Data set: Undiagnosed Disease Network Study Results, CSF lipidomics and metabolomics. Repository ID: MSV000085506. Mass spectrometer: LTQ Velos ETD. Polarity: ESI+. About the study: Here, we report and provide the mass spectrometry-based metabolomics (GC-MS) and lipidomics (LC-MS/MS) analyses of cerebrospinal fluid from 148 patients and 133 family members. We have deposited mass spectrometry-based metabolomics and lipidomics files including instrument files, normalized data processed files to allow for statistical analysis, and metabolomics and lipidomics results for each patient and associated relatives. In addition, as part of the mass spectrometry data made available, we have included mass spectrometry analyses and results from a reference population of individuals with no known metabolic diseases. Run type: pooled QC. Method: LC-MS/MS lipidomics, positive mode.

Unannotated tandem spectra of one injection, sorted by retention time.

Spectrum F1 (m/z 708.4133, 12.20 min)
345.3036  17 | 407.4406  15 | 408.2295  12 | 595.6738  12 | 612.5122  52
621.4347  100 | 622.3914  93 | 623.6629  27 | 689.5309  15 | 690.6109  22

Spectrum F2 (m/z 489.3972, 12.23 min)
162.1106  22 | 163.0947  7 | 163.1168  62 | 164.1008  7 | 191.1119  7
204.0990  7 | 205.1052  100 | 206.1112  92 | 223.1380  37 | 429.3780  12

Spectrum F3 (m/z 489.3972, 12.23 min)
205.0897  27 | 206.0887  21 | 222.2095  11 | 223.1126  100 | 428.3323  8
429.3513  23 | 456.3734  30 | 457.3122  74 | 470.3394  13 | 471.3268  18

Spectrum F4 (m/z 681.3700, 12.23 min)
475.1691  2 | 557.2970  2 | 565.9553  3 | 621.2876  27 | 622.3821  100
623.5812  4 | 625.3237  5 | 639.3480  11 | 663.3806  4

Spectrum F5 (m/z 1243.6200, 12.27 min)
509.1705  2 | 565.3281  4 | 621.3164  56 | 622.3211  100 | 623.2941  57

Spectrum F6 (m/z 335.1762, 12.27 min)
204.9984  4 | 213.0929  7 | 215.1660  6 | 223.0147  26 | 231.2126  3
243.1447  43 | 271.1786  44 | 277.1176  9 | 279.0999  100 | 281.0937  8

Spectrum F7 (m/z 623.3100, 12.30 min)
147.1168  2 | 148.1201  1 | 244.9973  1 | 378.0938  2 | 433.1539  6
434.1569  13 | 435.1595  12 | 511.1895  2 | 567.2521  1 | 623.3164  100

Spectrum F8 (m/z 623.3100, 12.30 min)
272.1740  9 | 335.1316  7 | 336.1459  9 | 337.1620  8 | 434.1575  11
435.1534  8 | 510.1763  17 | 511.1757  32 | 566.3644  31 | 567.2476  100

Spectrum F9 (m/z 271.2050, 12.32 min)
159.0064  34 | 173.1138  3 | 187.1090  3 | 213.0806  4 | 215.1396  100
243.2744  3

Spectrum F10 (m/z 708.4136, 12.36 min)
340.6732  14 | 596.2139  16 | 619.8674  14 | 621.3193  90 | 622.6263  100
624.3102  19 | 650.4909  43 | 651.5175  15 | 673.3298  25 | 683.0609  16

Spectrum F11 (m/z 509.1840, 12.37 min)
223.0505  13 | 279.0775  8 | 397.0330  5 | 453.0696  100 | 453.7726  3

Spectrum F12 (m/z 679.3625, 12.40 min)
301.1519  39 | 387.1814  14 | 500.4400  13 | 614.4273  13 | 618.8348  14
620.7262  52 | 625.5906  22 | 641.0878  80 | 643.6660  70 | 662.5317  100

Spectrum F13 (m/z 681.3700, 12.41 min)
355.9991  9 | 596.1334  22 | 596.8599  8 | 621.2410  50 | 622.2775  100
623.3168  8 | 645.1945  7 | 663.4926  18 | 664.5090  10 | 672.9540  25

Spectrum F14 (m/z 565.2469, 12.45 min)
215.1093  3 | 241.2688  4 | 271.1714  10 | 279.1414  5 | 335.0827  18
453.0617  6 | 509.1345  100 | 547.4079  3 | 548.3431  2

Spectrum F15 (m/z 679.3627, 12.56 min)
292.2497  6 | 336.4128  5 | 359.0160  6 | 473.3146  8 | 594.0016  20
618.8625  11 | 621.2222  35 | 660.9417  10 | 661.7949  25 | 662.4327  100

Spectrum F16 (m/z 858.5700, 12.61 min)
773.0421  100 | 773.7338  36 | 776.0757  25 | 798.5295  37 | 799.8655  61
801.2473  24 | 802.4736  32 | 822.2141  42 | 840.6176  55 | 841.5392  35

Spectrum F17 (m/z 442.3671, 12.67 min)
257.1900  13 | 312.3054  15 | 313.1562  64 | 357.0945  43 | 367.8341  11
369.2921  100 | 382.2585  29 | 384.9370  17 | 424.4307  55 | 425.3603  28

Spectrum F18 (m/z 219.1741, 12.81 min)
113.1553  8 | 129.1586  11 | 159.0147  68 | 160.0298  11 | 161.0524  6
163.1198  100 | 172.2054  14 | 173.1496  8 | 177.9503  28 | 191.1663  14

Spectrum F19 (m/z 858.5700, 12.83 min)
772.9648  49 | 773.5886  33 | 774.2612  33 | 798.3349  55 | 800.2894  35
801.3168  27 | 822.5919  36 | 840.4896  45 | 841.4391  32 | 858.5742  100

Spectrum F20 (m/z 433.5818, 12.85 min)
133.0878  100 | 377.1444  4 | 402.1880  13 | 415.4950  13

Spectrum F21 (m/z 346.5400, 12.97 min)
205.9309  16 | 217.2295  100 | 260.1688  14 | 274.2135  19 | 288.2312  30
289.0084  14 | 305.0594  15 | 318.2462  16 | 328.2594  80 | 329.2349  65

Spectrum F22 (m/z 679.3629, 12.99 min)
594.9164  20 | 619.2576  9 | 620.5698  8 | 621.2467  12 | 623.1534  9
635.2369  6 | 643.3144  7 | 647.5781  6 | 661.4548  42 | 662.4728  100

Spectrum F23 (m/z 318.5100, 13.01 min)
82.9931  6 | 92.1263  7 | 95.1197  100 | 111.1442  85 | 111.9805  9
121.1328  13 | 124.0352  10 | 153.1490  9 | 233.0233  17 | 300.2064  11

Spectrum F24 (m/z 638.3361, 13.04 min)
337.0236  6 | 393.0865  12 | 394.0909  7 | 469.1170  3 | 470.1154  3
525.1809  12 | 526.1828  35 | 558.6292  2 | 581.2399  13 | 582.2457  100

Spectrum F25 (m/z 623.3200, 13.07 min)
378.0413  2 | 510.1844  4 | 511.1481  9 | 566.2567  24 | 567.2181  100
593.2834  4

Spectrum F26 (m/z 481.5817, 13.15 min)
120.0809  10 | 121.0870  79 | 163.0754  3 | 181.1082  100 | 182.1118  2

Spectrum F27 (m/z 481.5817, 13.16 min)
120.1199  4 | 121.0868  26 | 181.0884  100 | 182.1542  2 | 448.6729  18
449.5110  90 | 463.5016  2

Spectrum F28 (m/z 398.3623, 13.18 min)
132.0977  45 | 338.3280  26 | 366.3250  100 | 380.2933  2

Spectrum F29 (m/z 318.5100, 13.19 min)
108.1346  100 | 143.1780  59 | 165.1899  27 | 175.2054  61 | 233.0280  36
243.2749  29 | 258.0994  58 | 259.2051  63 | 261.0578  76 | 300.1441  100

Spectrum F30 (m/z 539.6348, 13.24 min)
284.3426  29 | 455.1227  57 | 479.1636  45 | 480.1905  48 | 481.1672  88
482.1041  29 | 483.2805  37 | 503.3815  31 | 521.3475  90 | 522.3177  100
